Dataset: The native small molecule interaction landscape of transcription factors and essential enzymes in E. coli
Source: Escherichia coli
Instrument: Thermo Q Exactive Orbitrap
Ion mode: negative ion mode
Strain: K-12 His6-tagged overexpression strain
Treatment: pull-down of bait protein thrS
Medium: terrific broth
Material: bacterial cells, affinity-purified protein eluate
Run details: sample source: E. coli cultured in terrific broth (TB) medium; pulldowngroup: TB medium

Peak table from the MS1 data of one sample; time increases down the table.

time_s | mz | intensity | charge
118 | 270.215 | 1.6e4 | -
118 | 117.044 | 1.3e4 | -
119 | 628.770 | 6.8e4 | -
119 | 640.779 | 3.4e4 | -
119 | 378.864 | 3.2e4 | -
119 | 681.752 | 3.0e4 | -
119 | 701.749 | 2.8e4 | -
119 | 206.911 | 2.7e4 | -
119 | 346.852 | 2.2e4 | -
119 | 125.899 | 2.2e4 | -
119 | 644.744 | 2.2e4 | -
119 | 472.808 | 2.1e4 | -
120 | 522.805 | 7.3e4 | -
120 | 260.879 | 4.8e4 | -
120 | 288.895 | 3.0e4 | -
120 | 280.880 | 2.7e4 | -
120 | 180.931 | 2.3e4 | -
120 | 578.772 | 1.9e4 | -
120 | 750.708 | 1.7e4 | -
120 | 386.845 | 1.7e4 | -
120 | 787.716 | 1.5e4 | -
120 | 575.788 | 1.4e4 | -
121 | 200.941 | 6.8e4 | -
121 | 160.948 | 4.4e4 | -
121 | 326.851 | 3.8e4 | -
121 | 856.672 | 2.3e4 | -
121 | 962.636 | 2.3e4 | -
121 | 233.190 | 1.4e4 | -
123 | 138.940 | 1.4e5 | -
123 | 116.958 | 1.1e5 | -
123 | 156.951 | 4.6e4 | -
123 | 220.886 | 4.3e4 | -
123 | 281.878 | 2.6e4 | -
123 | 524.822 | 1.6e4 | -
123 | 134.023 | 1.1e4 | -
124 | 366.843 | 4.2e4 | -
124 | 247.170 | 1.5e4 | -
125 | 538.779 | 2.4e4 | -
127 | 239.059 | 1.7e4 | -
127 | 184.946 | 1.5e4 | -
127 | 107.016 | 1.1e4 | -
128 | 116.042 | 1.5e4 | -
128 | 293.175 | 1.3e4 | -
129 | 147.044 | 1.4e4 | -
129 | 298.246 | 1.1e4 | -
130 | 178.071 | 4.9e4 | -
130 | 330.308 | 1.7e4 | -
130 | 132.065 | 1.3e4 | -
132 | 187.115 | 1.5e4 | -
134 | 452.817 | 1.7e4 | -
134 | 142.899 | 1.2e4 | -
136 | 130.925 | 2.0e4 | -
136 | 179.107 | 1.2e4 | -
136 | 209.154 | 1.1e4 | -
136 | 235.118 | 1.1e4 | -
137 | 311.974 | 4.3e4 | -
137 | 240.887 | 4.0e4 | -
137 | 215.905 | 3.7e4 | -
137 | 191.019 | 1.2e4 | -
138 | 144.073 | 2.1e4 | -
138 | 125.899 | 1.6e4 | -
138 | 205.086 | 1.1e4 | -
138 | 221.118 | 1.1e4 | -
139 | 209.118 | 1.7e4 | -
141 | 234.932 | 1.5e4 | -
141 | 436.844 | 1.3e4 | -
141 | 231.175 | 1.2e4 | -
142 | 193.923 | 1.8e4 | -
142 | 1381.968 | 1.6e4 | -
142 | 244.985 | 1.2e4 | -
143 | 270.812 | 6.7e4 | -
143 | 214.908 | 2.7e4 | -
143 | 168.029 | 1.4e4 | -
143 | 256.861 | 1.2e4 | -
143 | 186.157 | 1.2e4 | -
144 | 125.899 | 1.8e4 | -
144 | 150.063 | 1.6e4 | -
146 | 118.050 | 3.1e4 | -
146 | 223.097 | 1.3e4 | -
148 | 149.933 | 1.4e4 | -
148 | 169.069 | 1.3e4 | -
148 | 148.039 | 1.2e4 | -
148 | 285.271 | 1.1e4 | -
150 | 172.974 | 1.2e4 | -
151 | 225.185 | 1.8e4 | -
151 | 149.096 | 1.0e4 | -
152 | 283.118 | 1.3e4 | -
152 | 134.060 | 1.2e4 | -
152 | 564.789 | 1.1e4 | -
153 | 125.899 | 1.9e4 | -
153 | 144.054 | 1.3e4 | -
153 | 116.024 | 1.1e4 | -
155 | 250.144 | 1.6e4 | -
155 | 265.144 | 1.3e4 | -
155 | 309.170 | 1.3e4 | -
156 | 321.870 | 1.4e4 | -
156 | 1281.974 | 1.3e4 | -
156 | 229.935 | 1.2e4 | -
157 | 200.894 | 2.1e4 | -
157 | 192.925 | 1.9e4 | -
